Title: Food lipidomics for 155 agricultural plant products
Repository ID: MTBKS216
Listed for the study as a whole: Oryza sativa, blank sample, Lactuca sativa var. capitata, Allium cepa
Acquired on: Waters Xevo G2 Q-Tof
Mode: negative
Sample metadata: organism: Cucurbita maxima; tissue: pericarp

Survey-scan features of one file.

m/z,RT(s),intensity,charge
693.4594,169,5.5e2,-
761.4749,169,3.8e2,-
134.0372,169,2.0e2,-
671.4696,169,7.5e2,1
136.0513,169,2.2e2,-
691.4329,169,4.9e2,-
142.8821,169,3.2e2,-
694.4584,169,2.4e2,-
322.7163,170,3.5e2,-
187.8599,170,3.3e2,-
164.8346,171,3.4e2,-
255.8243,171,3.9e2,-
695.4671,171,3.1e2,-
123.0582,171,2.6e2,-
162.8383,171,6.9e2,-
124.0494,171,2.9e2,-
672.4715,171,3.8e2,-
759.4726,171,3.8e2,-
485.2882,171,2.9e2,-
210.9537,171,2.5e2,-
697.4803,171,2.2e2,-
189.8609,172,2.1e2,-
132.8687,172,2.0e2,-
969.5893,172,4.0e2,-
127.0519,172,1.9e2,-
670.4640,172,5.3e2,-
134.0348,172,2.4e2,-
160.8431,172,6.0e2,-
199.8086,172,5.8e2,-
999.5899,172,3.6e2,-
146.8787,172,2.6e2,-
775.4682,173,4.0e2,-
953.5782,173,3.1e2,-
418.0787,173,2.9e2,-
970.5784,173,2.4e2,-
1005.5406,173,2.4e2,-
989.5858,173,1.9e2,-
990.5736,173,2.1e2,-
783.4906,173,7.4e2,1
856.5392,173,5.2e2,-
969.5762,173,4.5e2,-
692.4417,173,3.0e2,-
221.8443,174,5.8e2,-
693.4618,174,4.8e2,-
144.8803,174,3.7e2,-
148.0531,174,3.0e2,-
670.4522,174,4.4e2,-
857.5337,174,4.1e2,-
141.8703,174,2.7e2,-
219.8473,174,6.9e2,-
257.8192,175,2.2e2,-
849.5129,175,2.1e2,-
320.7169,175,3.3e2,-
833.5063,176,2.7e2,-
842.4898,176,2.7e2,-
123.0573,176,2.5e2,-
841.4857,176,2.1e2,-
162.8405,176,6.6e2,-
164.8411,176,5.3e2,-
693.4550,177,4.6e2,-
834.5165,177,2.0e2,-
826.4992,177,1.9e2,-
828.5015,177,1.9e2,-
852.5190,177,4.7e2,-
805.5151,177,3.6e2,-
141.8665,177,3.4e2,-
789.5197,177,2.4e2,-
835.5230,177,7.1e2,-
187.8633,177,4.6e2,-
320.7205,177,2.7e2,-
692.4443,178,2.8e2,-
132.8686,178,2.5e2,-
142.8855,178,2.4e2,-
762.2473,178,4.6e2,-
444.0923,178,2.8e2,-
124.0517,178,2.1e2,-
121.0365,179,2.0e2,-
322.7162,179,5.8e2,-
162.8439,179,5.3e2,-
697.4758,179,3.5e2,-
320.7232,179,2.5e2,-
672.4756,179,2.8e2,-
694.4501,179,2.2e2,-
833.5112,180,2.0e2,-
856.5313,180,3.2e2,-
695.4716,180,3.0e2,-
164.8354,180,2.8e2,-
693.4554,180,3.9e2,-
760.2616,180,3.7e2,-
189.8587,180,2.0e2,-
179.8418,181,3.4e2,-
645.4195,181,3.3e2,-
141.8693,181,2.9e2,-
761.5107,181,2.0e2,-
162.8406,181,5.9e2,-
187.8630,182,4.5e2,-
947.5948,182,2.4e2,-
975.5845,182,2.9e2,-
697.4835,182,2.8e2,-
971.6021,182,2.8e2,-
141.8717,182,4.4e2,-
965.5688,182,1.9e2,-
945.5682,183,5.7e2,-
663.4392,183,2.6e2,-
137.0107,183,2.2e2,-
132.0554,183,2.1e2,-
692.4419,183,4.9e2,-
646.4227,183,2.9e2,-
320.7131,183,2.8e2,-
219.8456,183,6.3e2,-
320.7187,183,4.1e2,-
187.8667,183,4.1e2,-
137.0353,183,2.4e2,-
116.0279,184,2.2e2,-
691.4361,184,7.1e2,-
199.8057,184,7.1e2,-
947.6090,184,1.8e2,-
162.8356,184,5.7e2,-
322.7176,184,3.9e2,-
971.5845,185,5.2e2,-
671.4649,186,6.9e2,-
853.5281,186,5.2e2,-
827.5055,186,3.5e2,-
693.4439,186,6.8e2,-
842.5467,186,3.3e2,-
889.5050,186,3.3e2,-
144.8878,186,3.2e2,-
829.4982,186,1.9e2,-
134.0353,187,3.1e2,-
162.8407,187,6.1e2,-
728.4819,187,4.8e2,-
324.7128,187,2.6e2,-
845.4777,187,2.1e2,-
612.3917,187,2.1e2,-
113.0011,187,1.9e2,-
854.5364,187,4.5e2,-
693.4579,187,4.1e2,-
835.5276,187,2.6e2,-
767.4110,187,1.9e2,-
744.4771,187,3.4e2,-
257.8201,187,2.9e2,-
320.7158,187,2.8e2,-
137.0110,187,2.3e2,-
828.5052,187,2.3e2,-
169.8796,187,2.1e2,-
854.5207,188,5.0e2,-
807.5306,188,4.2e2,-
843.5102,188,4.1e2,-
859.5408,188,3.5e2,-
843.5009,188,3.7e2,-
180.9286,188,2.1e2,-
805.5293,188,2.7e2,-
106.0420,188,2.0e2,-
611.3958,189,6.6e2,-
827.4910,189,6.3e2,-
621.4262,189,4.2e2,-
182.8421,189,2.8e2,-
827.5043,189,4.3e2,-
842.5555,189,2.4e2,-
822.5348,189,2.8e2,-
789.5152,189,2.7e2,-
134.8679,189,2.3e2,-
858.5573,189,2.2e2,-
221.8431,190,5.4e2,-
693.4501,190,6.1e2,-
201.8045,190,4.1e2,-
692.4326,190,3.7e2,-
164.8343,190,4.0e2,-
621.4135,190,2.1e2,-
257.8206,190,1.8e2,-
142.8839,191,2.1e2,-
936.4542,191,4.6e2,-
905.4655,191,3.5e2,-
935.4484,192,4.6e2,-
818.5469,192,4.0e2,-
121.0467,192,2.3e2,-
199.8086,193,6.5e2,-
803.4768,193,4.8e2,-
597.3920,193,4.2e2,1
932.5159,193,3.2e2,-
922.5994,193,1.9e2,-
320.7133,193,3.5e2,-
800.5420,193,3.1e2,-
736.2524,194,4.2e2,-
799.4702,194,2.7e2,-
800.5236,194,2.0e2,-
872.5507,195,3.2e2,-
692.4476,195,2.1e2,-
633.4366,195,4.5e2,1
324.7159,195,2.1e2,-
1349.6828,196,2.8e2,-
1374.6613,196,2.3e2,-
1343.6885,196,2.0e2,-
1313.5966,197,3.8e2,-
322.7144,197,3.4e2,-
1327.6692,197,2.4e2,-
856.5487,197,2.9e2,-
536.3753,197,2.1e2,-
134.0399,198,3.2e2,-
199.8069,198,3.0e2,-
789.3973,198,4.2e2,-
141.8710,198,2.7e2,-
671.4624,198,5.6e2,-
162.8391,198,3.6e2,-
672.4533,198,2.4e2,-
136.0551,198,2.3e2,-
830.4778,199,3.5e2,-
324.7098,199,2.9e2,-
809.5410,199,4.1e2,-
697.4774,199,2.2e2,-
109.0427,200,7.3e2,-
649.4363,200,3.1e2,-
967.5634,201,4.4e2,-
1183.6492,201,3.6e2,-
1181.6610,203,6.0e2,-
1211.6181,203,5.6e2,-
635.4448,203,5.4e2,-
1161.6387,203,5.3e2,-
1197.5990,203,4.8e2,-
182.8385,203,3.1e2,-
226.9078,204,2.0e2,-
197.8095,205,4.5e2,-
121.0413,205,1.9e2,-
463.3455,206,6.4e2,-
865.5111,206,5.9e2,-
1325.6781,206,5.0e2,-
997.5447,206,4.1e2,-
1264.7041,206,3.1e2,-
827.4926,206,2.7e2,-
1315.6048,206,2.3e2,-
224.9010,206,2.2e2,-
800.5455,207,6.1e2,-
144.8820,207,3.6e2,-
692.4395,207,2.5e2,-
672.4759,208,3.9e2,-
1020.6004,208,5.6e2,-
1021.5770,208,4.6e2,-
767.4886,208,4.4e2,-
959.3634,209,3.7e2,-
485.2844,211,2.1e2,-
804.5098,213,3.2e2,-
106.0422,215,1.8e2,-
669.4502,217,6.6e2,-
697.4706,219,2.1e2,-
695.4601,219,1.8e2,-
1076.6436,220,5.3e2,-
657.4545,222,3.1e2,-
144.8795,222,2.8e2,-
324.7156,226,2.3e2,-
1431.9858,229,7.4e2,-
1483.0023,229,4.6e2,-
1600.0602,229,4.5e2,-
691.4294,230,3.6e2,-
1436.0155,240,5.8e2,-
1504.0783,240,3.4e2,-
106.0382,240,3.3e2,-
137.0070,240,2.1e2,-
810.5457,242,6.4e2,-
769.5301,242,2.7e2,-
322.7167,244,3.1e2,-
1443.0413,246,3.7e2,-
852.5698,248,3.5e2,-
1505.0487,248,3.3e2,-
891.5626,248,3.2e2,-
819.5346,248,3.1e2,-
855.5406,248,2.4e2,-
794.5418,249,3.3e2,-
743.5328,249,3.3e2,-
969.5353,249,2.4e2,-
1551.0818,249,1.9e2,-
279.2329,251,6.4e2,-
864.5607,255,6.3e2,-
881.5367,257,2.5e2,-
873.5623,258,3.1e2,-
1500.0777,258,3.1e2,-
1518.0875,258,2.5e2,-
868.5453,258,2.2e2,-
1442.0645,260,7.3e2,-
980.6134,260,4.9e2,-
871.5588,260,3.5e2,-
846.5692,260,3.4e2,-
1587.1361,260,2.7e2,-
1585.1274,262,5.1e2,-
1554.1142,263,7.1e2,-
1509.1003,263,3.6e2,-
123.0542,263,2.2e2,-
864.5879,265,2.9e2,-
1586.1685,268,5.4e2,-
1006.5262,268,4.2e2,-
1564.1676,268,3.0e2,-
944.4978,268,2.9e2,-
943.4797,269,5.1e2,-
320.7234,271,2.1e2,-
869.5858,272,5.9e2,1
867.6007,272,2.8e2,-
144.8785,272,2.1e2,-
833.5863,275,6.0e2,-
1590.1578,275,3.6e2,-
796.5498,275,3.1e2,-
689.5154,276,5.5e2,-
693.4594,276,5.1e2,-
824.5423,276,4.1e2,-
872.5698,276,2.7e2,-
812.5513,276,2.2e2,-
670.4493,277,4.8e2,-
770.5780,278,5.5e2,-
670.4614,278,5.3e2,-
883.5543,278,4.0e2,-
823.5761,278,2.1e2,-
795.5654,279,5.4e2,-
603.4990,279,2.7e2,-
692.4361,279,2.4e2,-
840.5902,280,5.4e2,-
847.5780,280,4.9e2,-
755.5690,280,3.6e2,-
857.5883,281,6.7e2,-
991.6575,281,5.2e2,1
588.4392,281,4.2e2,-
730.5463,281,2.5e2,-
691.4299,282,6.0e2,-
714.5292,282,2.9e2,-
989.5400,282,7.5e2,-
965.5240,282,6.8e2,-
872.5949,282,4.3e2,-
993.5415,282,2.4e2,-
1019.5349,283,5.0e2,-
841.5963,283,3.8e2,-
693.4483,285,4.8e2,-
873.6060,285,3.3e2,-
144.8810,285,2.5e2,-
847.5983,286,3.2e2,-
960.6951,286,3.1e2,-
1010.5673,286,2.3e2,-
868.6112,286,2.1e2,-
695.4583,286,4.2e2,-
870.5974,286,3.0e2,-
137.0083,286,1.9e2,-
839.5869,287,4.9e2,-
741.5380,287,4.7e2,-
928.6410,287,3.9e2,-
812.5620,287,2.4e2,-
880.5728,287,6.1e2,-
857.6068,288,6.4e2,-
881.5542,288,4.0e2,-
162.8408,288,2.2e2,-
848.5982,288,2.0e2,-
601.4855,288,3.6e2,-
914.6139,288,3.4e2,-
848.5781,288,3.3e2,-
871.5849,289,6.7e2,-
858.6190,289,6.2e2,-
714.4996,289,3.5e2,-
322.7147,290,3.1e2,-
880.5435,290,5.7e2,-
199.8043,290,4.4e2,-
162.8370,290,2.5e2,-
150.0680,290,2.0e2,-
841.5875,290,6.6e2,-
815.6350,290,3.4e2,1
694.4494,290,3.0e2,-
814.5139,290,2.4e2,-
940.5142,290,2.1e2,-
160.8404,291,5.4e2,-
846.5868,291,5.0e2,-
823.5688,291,2.7e2,-
970.5510,291,2.2e2,-
819.5496,291,7.1e2,-
794.5415,291,5.0e2,-
854.5124,291,2.6e2,-
843.5835,291,6.9e2,-
826.5669,291,5.2e2,-
458.4394,291,4.9e2,-
716.5236,291,3.7e2,-
905.5629,291,2.6e2,-
952.5073,292,5.8e2,-
692.4320,292,3.9e2,-
852.6077,292,2.5e2,-
825.5747,292,2.0e2,-
821.5622,292,4.0e2,-
801.5530,292,3.7e2,-
687.5006,292,3.4e2,-
715.5131,292,2.0e2,-
849.6120,292,6.6e2,-
746.5743,292,5.3e2,-
792.5300,292,3.2e2,-
322.7194,292,2.8e2,-
855.6116,292,2.4e2,-
767.4091,292,2.1e2,-
796.5499,293,3.4e2,-
485.2822,293,2.8e2,-
123.0554,293,2.5e2,-
845.5679,293,6.3e2,-
800.5531,293,6.0e2,-
697.4873,293,4.8e2,-
692.4590,293,2.7e2,-
938.5324,293,4.6e2,-
848.5792,293,2.5e2,-
451.3590,294,6.3e2,1
714.5089,294,4.9e2,-
162.8388,294,4.3e2,-
